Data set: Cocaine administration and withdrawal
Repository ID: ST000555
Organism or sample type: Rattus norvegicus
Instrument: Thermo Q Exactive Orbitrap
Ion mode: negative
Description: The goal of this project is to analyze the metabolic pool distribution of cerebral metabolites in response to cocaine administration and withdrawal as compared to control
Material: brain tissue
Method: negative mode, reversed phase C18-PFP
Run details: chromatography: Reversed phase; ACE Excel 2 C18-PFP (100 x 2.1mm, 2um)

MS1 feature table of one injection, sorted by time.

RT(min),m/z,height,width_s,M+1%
0.68,932.6,3.3e4,3,-
0.68,130.1,3.3e4,2,-
0.68,599.0,2.8e4,4,-
0.68,310.1,2.8e4,4,-
0.68,277.1,2.5e4,2,-
0.68,226.1,2.2e4,4,-
0.68,667.2,2.1e4,1,-
0.68,653.9,2.1e4,3,-
0.68,583.9,2.1e4,4,-
0.68,393.0,2.1e4,4,-
0.68,902.1,2.1e4,4,-
0.68,718.8,2.0e4,3,-
0.68,408.9,2.0e4,4,-
0.68,203.0,1.9e4,4,-
0.68,879.8,1.9e4,2,-
0.68,758.7,1.8e4,5,-
0.68,672.7,1.8e4,3,-
0.68,761.8,1.8e4,2,-
0.68,614.9,1.7e4,4,-
0.68,148.2,1.7e4,2,-
0.68,479.7,1.6e4,4,-
0.68,555.9,1.6e4,2,-
0.68,425.0,1.4e4,3,-
0.68,566.1,1.4e4,5,-
0.68,584.9,1.4e4,3,-
0.68,590.9,1.2e4,3,-
0.68,242.9,1.1e4,2,-
0.69,222.1,3.7e4,3,-
0.69,285.0,3.5e4,3,-
0.69,228.0,2.7e4,2,-
0.69,218.9,2.5e4,2,-
0.69,102.0,2.4e4,2,-
0.69,414.9,2.2e4,4,-
0.69,231.1,2.1e4,4,-
0.69,177.2,1.8e4,2,-
0.69,159.1,1.7e4,1,-
0.69,494.9,1.7e4,4,-
0.69,407.0,1.6e4,5,-
0.69,860.0,1.3e4,2,-
0.70,151.1,3.7e4,2,-
